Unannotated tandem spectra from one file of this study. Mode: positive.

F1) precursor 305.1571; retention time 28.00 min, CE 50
56.965 11
57.934 3
81.070 2
84.960 100
91.054 3
93.069 2
98.975 3
102.970 23
116.878 14
116.986 2
120.981 7
125.986 7
128.986 3
134.888 11
143.997 3
152.899 6
168.894 7
182.839 2
184.882 2
196.889 9
305.157 4

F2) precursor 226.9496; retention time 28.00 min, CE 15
90.976 100
114.065 5
117.979 6
143.958 2
158.963 10
161.968 6

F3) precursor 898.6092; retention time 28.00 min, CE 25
57.065 7
71.081 23
73.060 3
85.096 16
87.039 37
89.055 100
117.086 4
121.060 6
131.066 14
133.081 81
147.076 6
149.092 5
163.107 3
165.087 8
175.092 9
177.108 22
191.102 4
193.118 3
209.113 3
211.129 3
221.134 3
247.202 23
273.217 5
289.249 3
291.228 37
313.270 2
317.244 2
335.254 3

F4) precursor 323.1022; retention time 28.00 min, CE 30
84.960 17
102.971 5
120.981 3
145.017 3
163.028 12
189.044 21
207.055 24
208.883 5
214.902 8
226.894 4
230.859 3
230.878 5
233.070 67
233.879 3
240.843 3
248.870 8
251.081 17
251.889 21
258.842 4
258.854 14
259.086 3
259.842 8
276.866 43
277.096 100
277.853 10
277.867 4
294.875 16
299.881 5

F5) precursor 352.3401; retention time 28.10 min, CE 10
62.956 2
67.085 2
90.975 2
114.066 3
161.135 1
287.834 9
305.228 2
305.845 3
310.849 6
311.820 8
311.913 3
328.823 5
328.860 4
329.324 33
329.830 9
329.921 15
352.340 100

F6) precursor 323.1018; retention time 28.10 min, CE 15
251.889 8
258.840 3
258.854 9
259.841 4
259.868 2
276.864 24
276.886 5
277.096 100
277.868 4
281.832 3
281.858 2
282.858 2
294.875 12
294.896 52
299.843 2
299.874 3
299.982 2
300.868 4
317.890 2
323.102 5

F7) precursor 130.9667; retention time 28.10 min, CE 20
60.064 3
68.952 3
71.930 16
72.937 6
78.999 8
79.018 3
84.045 13
84.081 4
85.007 5
85.048 7
87.004 6
88.005 100
89.907 12
89.940 18
90.948 8
95.012 4
97.010 27
103.055 3
107.951 53
111.021 12
112.956 2
113.964 10
115.965 23
116.972 4
125.961 19
126.972 10
130.967 47

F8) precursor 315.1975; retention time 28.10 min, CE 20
144.957 6
162.968 6
187.112 50
204.912 6
206.912 8
223.904 7
224.922 4
231.021 5
232.891 21
233.889 23
241.915 7
246.906 6
250.902 55
251.900 100
268.913 23
269.191 20
269.897 13
269.910 43
273.904 7
273.918 7
274.901 18
274.916 7
280.920 6
291.810 7
292.888 5
292.913 30
309.901 9
315.196 100

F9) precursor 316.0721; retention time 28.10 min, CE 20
100.076 7
162.967 6
173.014 31
187.112 12
188.116 12
196.030 18
217.003 100
231.021 9
235.000 6
235.014 42
248.901 6
251.865 10
251.900 7
258.016 4
258.030 32
266.912 13
269.877 7
269.897 6
269.911 29
272.939 9
274.882 8
282.851 6
287.921 6
289.927 7
292.913 26
292.927 15
293.867 5
310.846 7

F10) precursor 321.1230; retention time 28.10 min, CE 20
178.225 2
189.044 4
207.054 5
215.059 1
225.886 2
233.070 25
251.081 6
252.873 9
256.845 14
256.895 4
256.909 2
257.842 14
257.871 2
259.085 4
274.855 15
275.853 14
275.872 2
275.889 6
277.096 45
279.861 3
280.858 3
293.900 12
297.855 3
297.872 3
298.868 3
303.112 2
303.142 2
321.127 100

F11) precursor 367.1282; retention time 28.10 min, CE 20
90.977 3
248.900 2
277.096 3
294.804 5
295.802 2
302.799 4
312.815 2
315.886 4
320.809 4
321.122 100
325.814 4
325.869 9
338.820 4
343.793 4
343.825 3
343.880 14
362.831 2
367.132 6

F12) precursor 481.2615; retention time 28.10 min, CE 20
125.969 3
146.026 3
153.130 3
153.883 3
221.069 3
301.797 3
362.331 4
411.845 3
414.474 4
416.825 4
416.856 4
434.865 25
435.152 4
435.865 7
438.311 3
453.166 3
454.800 3
458.167 6
481.262 100

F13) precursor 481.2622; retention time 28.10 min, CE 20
64.968 4
90.976 4
90.992 4
91.968 2
103.873 4
164.931 4
197.029 4
207.846 4
214.096 4
272.172 3
318.794 7
408.734 4
411.851 7
414.217 4
434.866 34
435.867 13
441.286 4
458.170 6
481.262 100

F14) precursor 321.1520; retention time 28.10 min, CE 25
84.960 6
102.970 2
125.987 1
173.079 7
184.028 2
194.894 4
202.039 3
208.883 2
212.905 14
226.894 2
230.915 3
235.921 1
238.884 4
252.873 5
256.845 11
256.895 14
257.842 5
257.871 1
274.855 7
274.871 2
274.905 4
275.853 3
275.890 3
277.096 2
279.911 2
280.895 2
296.004 2
321.152 100

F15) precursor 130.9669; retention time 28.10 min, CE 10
69.994 4
78.999 9
79.018 3
84.045 3
88.005 16
88.023 5
89.907 2
89.940 7
97.010 5
101.012 3
107.951 21
108.023 5
108.039 2
111.021 100
113.964 3
115.965 4
119.014 7
125.961 7
126.972 8
128.970 2
130.967 76

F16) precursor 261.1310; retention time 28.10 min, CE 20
261.131 100

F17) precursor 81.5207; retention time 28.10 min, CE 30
53.039 2
54.034 4
56.965 100
67.042 13
70.013 6
74.975 2
79.018 13

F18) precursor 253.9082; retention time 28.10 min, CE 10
74.019 2
79.036 3
108.013 3
164.098 3
179.806 4
184.794 2
193.845 4
206.081 12
212.901 4
218.081 8
230.892 20
230.903 5
230.994 10
231.005 3
231.032 3
232.907 7
234.169 4
236.092 10
240.047 3
248.902 100
248.925 4
249.004 5
250.957 9
253.908 11

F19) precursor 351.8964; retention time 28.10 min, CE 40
75.026 5
91.057 4
93.036 6
98.060 9
114.066 5
131.920 4
133.856 3
138.900 4
156.010 26
172.005 100
174.021 5
175.907 3
178.225 5
188.000 4
190.016 10
192.008 5
200.000 4
207.982 6
208.043 3
208.883 7
226.053 3
226.893 6
229.799 3
233.863 4
233.913 4
243.956 4
245.951 42
289.939 4

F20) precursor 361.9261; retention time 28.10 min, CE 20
98.060 3
156.011 7
172.006 40
190.016 6
200.001 100
213.032 3
218.011 21
236.878 5
241.027 9
245.951 4
257.900 2
261.988 3
280.868 4
289.941 66
307.951 4
317.936 12
330.967 4
333.915 3
335.947 4
361.926 35

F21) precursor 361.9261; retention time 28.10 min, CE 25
98.060 4
156.011 22
172.006 64
174.021 4
190.016 9
200.001 100
208.883 5
213.032 4
218.011 22
226.893 2
236.878 5
241.027 8
245.951 19
257.900 3
280.868 6
289.941 62
307.951 4
317.936 3
330.967 3
333.916 3
361.926 6

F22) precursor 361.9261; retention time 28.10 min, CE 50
84.960 4
98.060 6
100.076 3
156.011 43
172.006 100
174.021 7
180.888 9
190.016 11
195.021 3
197.037 4
208.883 18
213.032 5
226.894 10
231.899 2
245.951 14

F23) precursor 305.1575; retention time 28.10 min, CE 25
84.960 1
253.881 1
305.157 100

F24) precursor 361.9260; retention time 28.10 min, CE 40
84.960 3
98.060 4
156.011 58
172.006 100
174.021 9
190.016 12
197.037 5
200.001 14
208.883 22
213.032 6
218.011 3
226.894 11
231.899 2
245.951 39
289.941 5

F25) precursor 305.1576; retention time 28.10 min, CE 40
84.960 9
102.970 2
120.981 1
125.986 1
163.885 6
173.014 1
173.870 2
180.888 1
181.896 1
186.902 1
191.880 5
208.883 1
209.884 1
214.896 1
226.894 2
227.895 2
253.881 2
305.157 100

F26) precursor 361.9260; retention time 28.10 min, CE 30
98.060 4
156.011 51
172.006 100
174.021 8
190.016 14
197.037 5
200.001 84
202.039 3
208.883 16
213.032 7
218.011 19
226.894 8
236.878 5
241.027 7
245.951 48
250.823 2
280.868 6
289.941 47
307.952 2

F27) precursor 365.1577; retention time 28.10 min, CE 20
365.158 100
365.285 1

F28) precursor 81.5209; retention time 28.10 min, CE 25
56.965 100
79.018 4

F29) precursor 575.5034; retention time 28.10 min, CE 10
575.503 100

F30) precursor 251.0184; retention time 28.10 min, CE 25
100.076 3
166.002 100
205.016 4
209.992 33
227.926 4
228.002 7
251.018 3

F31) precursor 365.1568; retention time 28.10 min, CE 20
178.226 1
232.929 1
233.070 1
277.097 2
293.806 1
321.123 4
323.872 1
341.800 2
351.383 1
365.157 100

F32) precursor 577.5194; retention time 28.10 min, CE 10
355.070 1
577.518 100

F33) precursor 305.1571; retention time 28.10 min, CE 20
305.157 100

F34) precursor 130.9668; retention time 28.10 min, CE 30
57.070 3
67.935 3
68.952 5
71.930 39
72.937 13
78.999 6
84.045 10
84.081 5
85.007 11
85.048 6
87.004 5
88.005 100
89.907 12
89.940 15
90.948 16
91.055 4
95.012 4
97.010 28
98.962 3
103.054 3
107.951 39
111.021 5
113.964 10
115.964 54
116.972 8
125.961 15
126.972 8
130.967 14

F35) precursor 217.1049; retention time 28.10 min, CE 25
74.097 1
100.076 1
152.939 2
155.003 1
157.990 1
170.949 1
173.014 27
175.955 1
176.001 2
187.029 1
196.029 13
199.017 1
217.105 100

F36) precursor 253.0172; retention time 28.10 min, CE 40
98.060 4
100.076 44
155.975 2
168.001 100

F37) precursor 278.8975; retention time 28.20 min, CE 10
61.044 2
131.097 2
149.023 58
205.087 7
233.070 18
237.865 11
237.911 6
237.940 4
251.081 7
255.877 51
255.923 15
260.886 23
261.221 3
269.893 3
273.887 7
278.897 100

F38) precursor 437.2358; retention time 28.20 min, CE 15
57.052 3
66.996 2
148.188 2
166.887 3
232.060 3
244.858 3
299.724 2
312.923 3
372.773 3
373.772 11
383.315 3
396.763 5
396.836 3
400.011 3
408.799 3
413.773 6
414.772 5
415.277 3
417.916 3
434.342 3
437.237 100

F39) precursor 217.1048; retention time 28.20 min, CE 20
217.105 100

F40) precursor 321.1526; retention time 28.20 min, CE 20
62.035 2
184.027 3
202.039 3
207.946 2
212.904 3
238.833 3
238.884 4
249.893 3
252.872 6
255.896 2
256.844 17
256.895 14
257.842 6
274.854 12
274.905 3
275.853 4
275.872 2
275.888 3
277.000 2
279.859 3
279.894 2
279.912 2
292.900 3
293.899 7
296.004 6
298.089 2
311.805 2
321.152 100

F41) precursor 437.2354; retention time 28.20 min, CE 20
59.890 1
94.024 1
197.860 1
221.767 1
264.873 1
287.085 1
292.060 4
346.860 1
355.759 2
366.655 1
372.775 3
373.771 7
388.884 1
388.909 1
390.788 2
391.783 4
396.790 1
413.774 2
423.045 1
437.236 100

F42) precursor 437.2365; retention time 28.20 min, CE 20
60.057 1
62.003 1
111.017 1
114.032 1
134.972 1
249.164 1
292.061 2
304.015 1
309.046 1
332.087 1
373.773 3
387.904 1
390.785 1
391.783 4
408.305 2
413.774 2
437.237 100

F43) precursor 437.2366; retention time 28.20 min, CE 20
68.089 3
74.043 3
108.129 3
111.860 3
129.971 1
156.931 3
194.930 3
225.916 3
230.279 3
296.984 3
330.276 3
344.942 3
349.813 3
355.761 3
372.774 4
373.772 6
385.777 4
396.765 3
434.804 3
437.237 100

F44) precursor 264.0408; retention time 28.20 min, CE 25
58.065 26
62.028 2
62.997 2
84.089 4
84.960 9
143.987 6
148.005 4
155.975 5
173.997 26
176.972 4
177.993 8
182.956 4
190.004 5
192.008 31
192.164 4
203.960 4
204.008 52
222.018 100
258.865 4

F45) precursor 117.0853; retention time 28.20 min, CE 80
53.939 9
55.935 11
56.942 2
56.965 3
57.935 9
58.933 100
63.023 4
65.039 3
70.942 4
72.937 7
75.936 20
88.952 3
89.039 9
90.948 2
91.054 2
93.946 18
97.008 4
111.957 8
111.968 3
113.964 2

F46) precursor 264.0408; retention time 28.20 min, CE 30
58.065 32
84.960 15
110.896 4
111.870 3
121.065 3
128.169 4
129.971 4
143.987 6
173.997 29
176.971 5
177.992 10
190.004 4
192.008 32
193.921 5
196.002 4
199.764 3
201.774 4
203.796 3
204.008 48
208.014 5
221.985 4
222.019 100
222.933 3
245.035 7
247.908 3
253.911 5
258.865 5
258.879 4

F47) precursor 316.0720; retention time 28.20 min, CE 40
84.960 16
100.076 6
125.986 3
157.990 3
164.005 3
173.014 100
176.001 4
187.112 8
188.115 8
191.881 3
192.911 7
196.029 59
208.006 4
210.921 5
213.920 10
215.927 4
220.906 4
224.899 3
226.894 6
233.938 4
236.935 4
238.915 3
241.915 3
244.944 3
264.932 3
266.912 6
269.897 6
295.884 3

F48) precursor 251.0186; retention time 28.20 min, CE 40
98.060 4
100.076 44
116.963 5
132.958 2
134.974 3
166.002 100
179.000 2
227.926 2

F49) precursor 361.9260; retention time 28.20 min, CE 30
156.011 19
172.006 87
174.021 38
190.016 100
197.037 26
200.001 44
202.039 6
204.031 4
213.032 60
216.032 4
218.011 100
220.883 4
226.894 32
241.027 61
245.951 75
249.910 9
250.824 6
254.888 8
272.926 5
273.840 6
280.868 8
286.978 9
287.925 4
289.941 44
307.820 5
307.951 26
310.849 4
330.968 24

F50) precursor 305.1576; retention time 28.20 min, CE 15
253.881 1
276.896 1
281.875 1
305.157 100

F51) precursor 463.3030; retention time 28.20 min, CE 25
463.303 100

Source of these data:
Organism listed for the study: Homo sapiens
Dataset: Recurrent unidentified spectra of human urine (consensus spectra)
